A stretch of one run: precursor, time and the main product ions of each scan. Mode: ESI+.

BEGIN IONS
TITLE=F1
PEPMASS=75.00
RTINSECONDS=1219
50.014 3
51.023 3
53.002 16
53.037 6
56.049 2
58.029 2
58.067 4
59.049 100
60.047 5
60.082 4
61.029 4
65.040 3
69.044 16
70.061 3
72.079 5
END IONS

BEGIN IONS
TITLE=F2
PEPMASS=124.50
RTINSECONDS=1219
58.065 65
59.049 59
59.073 21
65.038 44
67.053 10
70.066 8
72.081 16
73.065 18
77.038 19
79.054 15
89.060 8
91.053 12
93.035 11
93.060 12
100.074 8
114.091 11
115.057 20
117.069 9
118.086 100
121.030 25
122.042 8
122.094 17
END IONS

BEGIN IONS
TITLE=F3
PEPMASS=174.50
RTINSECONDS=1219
57.069 10
79.054 8
102.090 12
105.066 8
107.046 7
121.029 10
123.115 10
135.043 19
135.104 17
149.021 49
150.127 7
156.084 9
157.082 8
158.098 9
158.152 100
159.154 7
161.099 8
162.122 15
163.036 14
163.127 7
170.095 15
172.101 9
END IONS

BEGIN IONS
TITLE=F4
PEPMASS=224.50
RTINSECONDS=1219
73.064 18
81.070 13
91.053 12
95.084 13
117.070 15
121.027 18
121.098 16
131.088 13
135.116 13
145.101 20
149.023 100
159.068 19
173.077 13
175.145 17
205.158 89
207.161 16
212.144 15
214.085 13
215.144 16
217.109 29
219.174 28
220.182 35
END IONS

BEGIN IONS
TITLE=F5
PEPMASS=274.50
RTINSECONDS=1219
57.070 4
95.086 2
121.027 4
121.101 2
135.118 2
149.023 100
150.026 14
201.046 2
205.086 7
219.210 2
256.298 5
263.231 3
269.252 3
270.279 12
271.284 3
END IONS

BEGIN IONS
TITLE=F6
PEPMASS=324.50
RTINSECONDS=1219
69.070 33
106.088 32
114.894 32
123.117 34
147.081 50
149.131 33
197.927 31
219.212 31
263.235 40
269.249 43
270.260 33
281.248 100
282.251 34
283.265 39
291.236 43
301.144 77
304.301 99
307.234 33
309.228 36
317.117 64
319.297 64
321.240 84
END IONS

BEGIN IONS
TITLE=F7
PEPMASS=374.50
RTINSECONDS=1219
129.055 18
149.023 100
163.076 19
195.124 55
315.268 25
331.264 29
333.278 51
335.272 22
339.284 20
341.261 40
355.069 34
355.278 24
357.278 75
358.274 26
359.291 18
360.364 22
363.311 37
365.263 32
366.297 40
368.323 19
371.244 18
371.310 19
END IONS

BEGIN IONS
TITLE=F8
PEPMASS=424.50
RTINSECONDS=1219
133.088 43
185.080 31
239.149 100
279.231 43
331.264 44
357.278 42
373.284 31
375.289 51
385.308 40
387.320 28
389.334 30
391.315 56
393.298 32
401.286 61
403.326 49
405.338 40
407.329 40
409.309 28
413.338 38
415.280 33
419.317 31
421.329 67
END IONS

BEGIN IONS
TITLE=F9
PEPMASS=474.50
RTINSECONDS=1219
279.233 29
283.176 53
341.017 30
387.327 27
389.340 31
405.335 31
411.325 41
413.347 31
429.335 69
431.353 58
433.345 26
445.329 37
447.347 94
448.347 37
449.363 62
451.361 30
461.317 32
463.343 39
465.358 100
466.359 42
467.366 36
468.387 53
END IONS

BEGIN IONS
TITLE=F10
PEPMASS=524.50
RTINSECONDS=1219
184.073 23
223.168 20
281.052 33
327.200 20
473.363 40
475.378 27
491.373 23
501.297 35
501.388 20
503.312 100
504.313 33
505.330 61
506.334 28
507.362 57
508.373 53
509.377 33
510.393 59
511.393 20
512.411 30
513.351 34
521.325 24
521.418 29
END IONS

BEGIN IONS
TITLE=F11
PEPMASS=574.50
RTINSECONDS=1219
279.232 54
403.146 45
517.385 40
521.415 58
550.628 100
551.388 32
551.623 59
553.410 38
555.361 34
556.436 51
557.376 37
557.444 34
559.468 71
561.397 51
561.486 47
562.318 35
563.336 51
565.358 33
567.316 42
569.430 37
570.454 43
571.340 61
END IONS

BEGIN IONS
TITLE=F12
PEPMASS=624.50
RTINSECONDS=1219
133.084 23
355.070 55
591.453 21
600.472 24
601.396 21
601.470 30
605.386 47
607.438 30
609.460 41
610.183 67
611.185 50
612.182 37
613.194 33
613.403 20
614.483 40
615.434 84
616.441 46
617.434 66
618.444 21
619.478 100
621.401 70
622.395 28
END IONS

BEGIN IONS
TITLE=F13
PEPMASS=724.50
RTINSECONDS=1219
184.073 78
307.265 14
628.500 10
682.470 9
701.425 7
702.531 27
703.575 100
704.576 50
705.579 14
708.487 7
709.454 39
710.452 11
711.426 8
711.488 23
712.473 17
713.448 10
714.530 12
715.485 12
715.977 7
716.533 15
718.576 7
722.515 12
END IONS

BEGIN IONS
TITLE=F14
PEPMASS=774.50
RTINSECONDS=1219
184.073 94
307.266 46
672.527 36
716.571 18
751.494 28
753.486 45
755.482 21
756.552 100
757.547 38
758.225 27
758.428 26
758.557 36
759.237 22
759.499 73
760.009 50
760.515 43
761.597 18
763.553 19
767.491 72
768.503 38
769.499 33
771.507 19
END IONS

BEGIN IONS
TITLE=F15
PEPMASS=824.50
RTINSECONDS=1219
184.073 37
307.264 78
802.502 24
802.572 30
803.537 100
804.025 86
804.543 77
805.040 29
806.561 89
807.575 56
809.529 30
811.524 59
813.348 25
813.538 39
814.010 36
814.489 29
815.520 32
816.536 27
817.540 34
818.533 52
819.539 27
821.537 36
END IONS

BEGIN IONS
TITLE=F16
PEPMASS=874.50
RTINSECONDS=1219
307.255 40
603.523 41
741.526 35
855.559 100
857.527 64
858.027 40
858.527 55
859.026 32
859.553 33
860.516 48
861.544 51
862.451 40
862.562 39
864.541 38
867.532 36
868.552 54
869.554 94
870.061 67
870.565 100
871.071 38
871.560 51
872.527 70
END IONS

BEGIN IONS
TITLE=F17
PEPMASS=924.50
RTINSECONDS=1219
625.521 43
627.541 100
628.526 40
629.552 37
887.585 28
902.555 41
902.982 31
903.582 44
904.636 27
906.683 49
907.667 41
911.606 39
912.505 27
913.055 28
913.579 43
914.003 28
915.121 26
916.115 31
916.413 26
921.529 28
922.011 31
922.657 51
END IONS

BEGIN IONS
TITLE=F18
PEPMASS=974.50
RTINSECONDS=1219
503.319 56
505.329 43
513.366 32
529.337 44
546.335 35
902.210 37
956.666 44
957.400 47
957.570 72
958.163 40
958.530 47
959.620 94
965.588 34
966.572 36
967.515 34
967.594 38
968.596 52
969.600 32
971.580 100
972.114 40
972.587 46
972.676 32
END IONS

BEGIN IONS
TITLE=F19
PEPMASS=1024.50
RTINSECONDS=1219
532.338 65
539.251 49
549.363 69
1000.634 81
1001.583 63
1001.732 45
1002.912 45
1003.641 78
1004.594 74
1005.582 100
1007.457 56
1009.595 45
1010.532 45
1010.733 81
1013.701 74
1014.853 44
1015.051 59
1016.506 67
1016.689 96
1018.725 59
1020.724 82
1021.680 74
END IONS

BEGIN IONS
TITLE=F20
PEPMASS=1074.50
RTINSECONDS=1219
523.310 31
981.485 33
1051.508 40
1051.742 57
1053.498 69
1053.644 44
1056.642 64
1056.820 37
1058.683 40
1060.727 77
1060.954 40
1061.561 52
1062.226 40
1064.766 40
1066.829 55
1067.624 100
1068.149 50
1068.610 85
1068.683 55
1069.169 35
1070.643 45
1071.615 57
END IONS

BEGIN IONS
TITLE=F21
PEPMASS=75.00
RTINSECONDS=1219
53.001 12
53.036 2
55.053 6
56.048 2
58.024 4
59.049 100
60.048 9
60.079 6
61.025 8
65.037 2
69.044 16
70.063 5
72.079 4
END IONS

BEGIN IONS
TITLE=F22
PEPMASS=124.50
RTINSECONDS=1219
58.064 45
59.048 60
59.071 25
65.038 46
67.053 12
72.080 24
73.062 16
77.039 9
79.051 17
91.053 11
93.030 7
93.057 14
107.071 20
108.077 14
109.009 12
109.078 11
114.090 8
118.085 100
119.086 10
120.047 7
121.027 42
122.094 19
END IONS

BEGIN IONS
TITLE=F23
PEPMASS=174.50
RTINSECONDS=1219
57.069 8
73.065 7
91.053 15
102.089 14
117.060 7
121.030 7
135.044 15
135.093 11
136.046 8
142.077 6
149.022 38
152.143 8
157.082 11
158.097 9
158.152 100
159.157 11
162.112 13
163.035 13
163.121 10
169.083 7
170.093 7
172.104 11
END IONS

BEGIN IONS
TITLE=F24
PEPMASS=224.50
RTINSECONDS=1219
91.055 13
95.085 20
117.071 12
121.028 15
129.070 17
133.093 18
135.117 13
137.097 14
145.101 18
147.121 12
149.023 100
159.065 21
173.085 17
175.148 13
177.054 16
189.160 19
205.158 76
207.155 14
217.104 22
219.172 14
220.185 23
222.111 19
END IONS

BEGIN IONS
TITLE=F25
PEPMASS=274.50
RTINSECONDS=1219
57.070 4
121.027 3
149.024 100
150.027 13
205.086 7
237.222 2
256.301 6
269.253 3
270.281 12
END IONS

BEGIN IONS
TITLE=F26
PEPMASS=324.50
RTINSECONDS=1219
69.068 37
91.052 36
95.083 36
109.099 37
112.896 36
133.097 37
147.081 70
149.132 36
151.102 37
245.230 56
263.234 42
269.243 54
281.243 100
282.257 66
283.265 44
299.255 42
301.142 66
304.303 72
305.312 41
317.117 88
319.303 47
321.240 74
END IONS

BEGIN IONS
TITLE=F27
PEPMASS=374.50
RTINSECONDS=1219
133.092 28
149.023 100
195.122 58
241.184 21
315.265 23
329.277 19
331.267 38
333.280 36
339.282 23
341.249 22
345.275 19
349.275 21
355.112 20
355.271 23
357.279 72
359.275 25
360.361 23
363.308 30
365.281 24
366.298 40
367.283 34
371.107 20
END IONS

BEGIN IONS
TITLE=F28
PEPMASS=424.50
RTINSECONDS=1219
129.016 77
133.086 46
157.011 40
185.079 97
239.147 100
259.153 52
329.157 46
331.259 42
357.276 55
373.279 47
375.289 81
377.336 46
385.311 45
387.322 57
391.302 52
401.294 54
403.314 52
405.325 41
411.319 62
413.336 90
415.284 81
421.334 74
END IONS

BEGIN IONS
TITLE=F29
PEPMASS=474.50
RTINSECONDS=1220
283.174 46
341.016 31
387.325 27
389.340 30
403.343 27
411.325 35
413.336 37
429.335 79
430.339 31
431.353 56
433.346 29
445.114 36
445.330 29
447.346 94
448.347 36
449.361 44
451.352 33
461.328 44
463.339 62
465.354 100
467.371 40
468.387 55
END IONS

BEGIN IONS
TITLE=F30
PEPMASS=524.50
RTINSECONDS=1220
184.070 17
223.167 24
281.050 39
327.202 16
473.361 42
475.382 17
491.370 21
501.296 37
503.312 100
504.313 41
505.330 67
506.336 31
507.361 68
508.373 49
509.371 31
510.390 56
511.391 22
512.413 29
513.349 40
521.320 25
521.413 38
522.330 19
END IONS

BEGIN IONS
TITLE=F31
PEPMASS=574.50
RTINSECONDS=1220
279.231 52
403.145 40
517.389 38
521.419 53
550.627 100
551.375 40
551.632 57
552.372 30
553.414 44
556.441 37
557.358 35
559.399 46
559.470 73
560.470 35
561.304 35
561.414 46
561.477 46
563.339 58
567.300 31
569.429 28
570.455 44
571.335 59
END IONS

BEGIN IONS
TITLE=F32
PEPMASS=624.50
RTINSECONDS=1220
355.067 53
356.068 33
600.460 62
601.463 37
604.443 34
605.375 41
605.440 27
607.441 32
609.471 41
610.181 82
611.184 58
612.178 60
613.197 39
614.484 28
615.445 83
616.439 39
617.460 58
618.443 57
619.483 100
620.474 41
621.396 77
622.406 30
END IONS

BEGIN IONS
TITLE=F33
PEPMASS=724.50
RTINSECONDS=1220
184.073 79
307.261 12
628.503 9
702.404 8
702.530 28
703.576 100
704.570 50
705.587 16
706.965 7
707.480 7
708.475 10
709.449 29
710.449 7
711.478 26
712.485 11
713.492 7
714.536 12
715.475 15
715.978 8
716.539 9
717.569 7
722.517 11
END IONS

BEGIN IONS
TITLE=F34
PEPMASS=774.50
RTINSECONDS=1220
184.074 94
307.263 46
751.576 23
753.469 41
754.477 27
755.503 21
756.543 76
757.471 27
757.567 21
758.564 40
759.494 100
759.995 36
760.234 24
760.498 23
760.554 32
766.532 22
767.497 59
768.504 43
769.500 25
770.487 22
771.489 23
772.993 27
END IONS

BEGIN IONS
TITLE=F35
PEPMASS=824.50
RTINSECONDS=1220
184.071 43
307.259 57
795.012 19
801.482 27
802.559 29
803.524 100
804.028 46
804.542 57
805.014 28
805.555 34
806.561 97
807.557 24
808.603 22
810.582 21
811.512 36
813.508 27
814.517 20
817.508 27
818.486 25
818.549 27
819.524 24
820.506 24
END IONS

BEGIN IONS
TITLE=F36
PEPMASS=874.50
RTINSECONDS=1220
627.534 45
850.557 61
853.488 45
855.411 55
855.547 93
857.520 60
858.503 80
859.020 45
859.525 73
860.546 55
861.475 48
861.525 45
862.497 48
863.497 47
868.997 47
869.555 82
870.064 94
870.486 48
870.555 100
871.542 44
872.036 44
872.539 44
END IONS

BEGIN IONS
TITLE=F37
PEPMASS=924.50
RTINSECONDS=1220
627.531 67
628.535 61
900.564 65
901.526 88
902.060 36
903.522 52
903.557 57
904.004 40
904.505 34
904.599 61
906.649 82
907.665 88
909.560 54
913.013 38
913.510 65
913.607 81
914.012 34
914.490 36
914.593 100
915.618 34
921.517 37
922.019 58
END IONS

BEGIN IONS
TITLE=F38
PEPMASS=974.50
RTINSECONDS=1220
523.345 56
952.667 42
953.564 83
955.577 71
955.686 47
956.553 42
957.050 47
957.547 76
958.106 55
958.630 100
960.153 47
960.503 52
960.642 42
962.490 50
965.554 42
966.465 58
967.450 55
967.645 47
968.689 61
969.612 45
970.583 68
972.665 100
END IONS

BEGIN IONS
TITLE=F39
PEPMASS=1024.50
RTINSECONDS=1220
535.279 58
544.295 42
561.278 47
567.270 43
575.375 60
1000.624 100
1001.146 43
1001.464 74
1002.648 69
1003.620 74
1004.578 45
1011.599 43
1011.723 40
1013.650 43
1015.510 74
1015.640 40
1016.461 46
1016.671 58
1017.666 89
1020.710 40
1021.590 75
1021.735 40
END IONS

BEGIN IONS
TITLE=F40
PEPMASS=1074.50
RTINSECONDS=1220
523.326 37
592.333 35
599.421 45
1051.646 40
1054.118 66
1054.783 66
1055.431 50
1055.513 40
1055.641 84
1058.697 53
1058.825 43
1059.545 53
1061.380 40
1061.548 47
1062.116 40
1062.576 100
1065.481 40
1065.551 50
1066.091 33
1067.587 40
1067.661 80
1070.199 60
END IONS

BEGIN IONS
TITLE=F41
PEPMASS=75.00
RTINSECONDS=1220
51.022 3
53.003 15
53.038 6
59.050 100
60.045 8
60.082 2
61.028 8
61.041 4
67.051 4
69.046 14
70.065 2
72.047 3
72.081 6
73.064 3
END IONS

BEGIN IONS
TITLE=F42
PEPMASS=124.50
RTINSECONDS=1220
56.049 8
58.064 78
59.047 45
59.070 25
65.037 37
72.080 24
73.064 26
77.038 11
80.049 14
91.053 16
93.033 8
93.055 17
106.063 10
107.072 12
108.080 11
109.010 11
110.060 8
118.086 100
119.091 12
121.028 34
121.090 10
122.095 22
END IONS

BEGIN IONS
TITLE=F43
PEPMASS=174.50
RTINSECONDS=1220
65.039 6
73.066 9
93.069 7
102.092 9
105.070 8
135.047 10
135.094 8
143.086 9
149.024 32
149.118 7
152.060 8
152.146 7
158.099 7
158.155 100
159.098 10
159.159 12
162.109 11
163.040 10
163.121 7
165.124 6
170.096 9
171.147 9
END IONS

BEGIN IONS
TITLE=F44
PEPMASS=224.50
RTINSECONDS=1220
87.042 11
93.071 14
117.071 11
129.068 14
133.104 16
135.115 15
149.024 94
155.102 13
159.064 27
173.087 13
177.057 21
189.118 15
195.127 12
205.160 100
206.165 16
207.082 12
207.169 16
217.107 21
217.170 12
219.177 17
220.186 23
222.118 12
END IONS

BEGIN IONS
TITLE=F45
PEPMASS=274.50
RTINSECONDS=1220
57.069 5
81.068 3
95.083 3
121.027 4
121.099 2
149.022 100
150.025 11
205.085 7
219.210 5
237.221 3
256.297 8
263.237 4
269.248 3
270.278 11
271.282 3
END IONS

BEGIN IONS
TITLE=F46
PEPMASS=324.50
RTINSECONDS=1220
91.053 35
106.084 34
121.099 31
133.097 31
147.078 64
151.096 33
189.163 32
237.220 39
263.232 52
269.242 53
281.249 82
282.256 30
283.262 41
301.145 34
304.301 68
307.252 39
309.241 37
312.328 31
317.116 45
319.297 76
320.302 40
321.240 100
END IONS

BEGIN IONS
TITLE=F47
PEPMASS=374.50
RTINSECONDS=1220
133.085 24
149.021 100
163.074 29
185.081 28
195.123 79
235.173 24
313.257 28
321.277 27
331.260 28
333.277 41
339.272 36
341.270 25
351.277 30
355.072 37
355.264 29
357.272 86
358.280 39
360.362 25
363.298 40
366.300 29
368.307 24
371.299 48
END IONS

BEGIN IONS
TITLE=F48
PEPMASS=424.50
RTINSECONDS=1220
129.017 72
133.087 21
139.002 49
157.013 41
185.080 100
213.076 20
217.034 28
239.148 40
259.155 51
273.094 31
329.161 53
357.278 31
361.223 28
373.283 22
375.289 31
391.316 30
403.234 42
405.320 17
411.322 19
413.338 25
415.284 23
421.333 18
END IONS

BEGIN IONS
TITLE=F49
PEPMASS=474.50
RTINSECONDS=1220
283.175 51
341.017 29
389.339 29
405.336 32
411.324 31
413.336 42
415.341 34
429.336 77
431.349 57
433.340 28
445.326 37
447.345 85
449.360 55
451.358 36
455.343 32
459.303 29
461.319 52
463.342 76
465.357 100
466.349 36
467.372 72
468.383 51
END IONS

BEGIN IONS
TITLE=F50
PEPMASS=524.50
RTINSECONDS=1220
184.073 25
223.169 24
281.051 36
473.357 39
475.374 22
491.371 21
501.296 40
503.314 100
504.317 39
505.327 71
506.335 26
507.360 67
508.372 52
509.387 34
510.391 57
511.351 23
512.411 36
513.357 42
519.309 33
521.316 44
521.418 28
522.333 22
END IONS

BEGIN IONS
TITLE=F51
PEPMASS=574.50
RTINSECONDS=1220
279.231 54
403.146 32
517.386 49
521.419 59
550.625 100
551.358 52
551.630 39
553.417 36
554.431 30
555.383 45
556.438 43
557.382 35
557.451 27
559.469 74
561.406 33
561.481 42
562.331 26
563.342 23
569.435 28
570.449 47
571.339 45
572.338 25
END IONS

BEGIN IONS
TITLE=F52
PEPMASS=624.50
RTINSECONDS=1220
355.068 45
600.460 56
601.463 36
603.407 42
604.437 30
605.408 47
609.465 40
610.181 72
610.460 27
611.179 60
612.185 36
613.200 29
613.425 26
614.474 51
615.441 65
616.435 30
617.447 71
619.395 35
619.484 69
620.475 43
621.397 100
622.391 41
END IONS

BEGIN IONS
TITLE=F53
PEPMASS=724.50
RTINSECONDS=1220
184.074 75
307.265 10
628.493 6
682.463 9
685.525 7
702.547 19
703.575 100
704.578 46
705.575 19
706.575 5
707.458 9
709.449 19
710.453 10
711.481 29
712.471 15
713.430 6
714.520 10
715.479 12
715.968 8
716.544 7
717.478 6
722.533 11
END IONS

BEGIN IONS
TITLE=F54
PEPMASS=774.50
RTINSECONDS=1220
184.073 100
307.263 50
751.478 23
753.491 39
754.494 27
755.476 23
756.549 82
757.546 32
758.431 25
758.574 50
759.228 27
759.500 71
759.993 44
760.496 28
761.561 24
762.554 25
766.530 35
767.493 69
768.500 32
769.511 37
770.480 21
772.997 31
END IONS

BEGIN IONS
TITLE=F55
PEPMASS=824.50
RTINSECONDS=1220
184.073 39
307.260 68
425.210 26
441.185 58
794.992 26
800.567 27
803.518 100
804.017 48
804.531 79
805.025 44
806.567 83
807.567 65
811.520 38
812.504 29
813.984 40
814.548 38
817.014 25
817.501 25
818.511 63
819.512 45
820.510 25
821.591 28
END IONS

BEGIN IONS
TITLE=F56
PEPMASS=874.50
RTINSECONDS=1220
577.520 34
850.624 36
850.776 58
855.403 33
855.534 78
856.538 42
856.602 33
857.551 56
858.021 39
858.550 43
859.539 52
861.511 49
863.480 50
863.628 42
868.498 59
869.487 39
869.584 73
870.060 58
870.500 36
870.577 100
871.081 52
871.518 41
END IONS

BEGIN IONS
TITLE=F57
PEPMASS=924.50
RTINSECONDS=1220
425.212 56
503.295 43
627.543 55
901.487 60
901.592 44
903.524 71
906.278 66
906.688 60
907.256 79
907.669 50
911.554 100
912.604 46
913.545 71
914.081 75
914.564 73
915.564 66
918.548 58
921.520 46
922.011 69
922.489 56
922.646 46
922.690 65
END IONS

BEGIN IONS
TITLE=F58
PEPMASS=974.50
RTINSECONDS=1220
525.273 54
531.370 69
545.319 55
951.526 86
952.611 82
953.357 66
954.229 79
954.632 60
955.596 66
956.610 83
957.590 96
959.129 63
959.541 60
960.166 89
960.631 67
965.189 53
966.678 80
967.040 57
967.526 76
967.703 60
972.582 70
972.655 100
END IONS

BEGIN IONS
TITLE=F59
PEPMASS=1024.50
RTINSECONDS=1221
505.351 37
541.277 46
551.260 44
561.295 41
577.396 56
1000.668 65
1001.123 44
1001.593 70
1001.701 52
1002.630 45
1003.637 47
1008.415 40
1009.649 59
1010.732 67
1011.046 55
1011.869 40
1013.132 38
1015.642 55
1016.570 98
1017.581 100
1018.430 60
1020.525 53
END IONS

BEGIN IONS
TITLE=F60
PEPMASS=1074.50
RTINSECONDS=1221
523.325 39
1050.621 39
1051.589 39
1052.272 44
1054.633 45
1055.655 100
1056.623 53
1057.169 45
1058.572 56
1058.629 56
1059.534 47
1061.533 39
1062.559 50
1063.539 44
1063.706 36
1064.568 87
1065.666 50
1068.609 45
1068.695 48
1071.729 48
1072.613 56
1072.974 67
END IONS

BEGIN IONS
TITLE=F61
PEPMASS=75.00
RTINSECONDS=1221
51.021 2
53.001 15
53.037 9
56.048 3
59.048 100
60.045 7
61.030 7
69.043 9
70.064 6
72.043 2
72.080 3
73.062 2
END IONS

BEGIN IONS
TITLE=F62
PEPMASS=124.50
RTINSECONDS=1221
55.055 12
58.066 41
59.050 58
59.073 14
65.039 33
72.080 20
73.066 22
77.040 13
80.049 10
91.055 21
107.074 12
108.080 17
109.010 11
109.078 14
114.091 10
115.052 10
118.086 100
119.090 13
120.083 12
121.029 22
121.091 12
122.094 22
END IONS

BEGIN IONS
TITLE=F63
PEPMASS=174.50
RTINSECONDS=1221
73.065 12
77.040 9
79.056 10
91.055 14
93.064 12
102.091 13
105.072 16
107.051 10
107.086 9
115.057 8
130.069 9
133.068 9
135.044 26
135.110 16
146.085 8
149.024 42
158.097 17
158.155 100
159.108 8
162.111 18
163.124 10
170.099 11
END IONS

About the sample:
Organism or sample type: Homo sapiens
Instrument: TripleTOF 5600+
Method: SWATH positive mode
Clinical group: NASH with hepatocellular carcinoma
Material: serum
Title: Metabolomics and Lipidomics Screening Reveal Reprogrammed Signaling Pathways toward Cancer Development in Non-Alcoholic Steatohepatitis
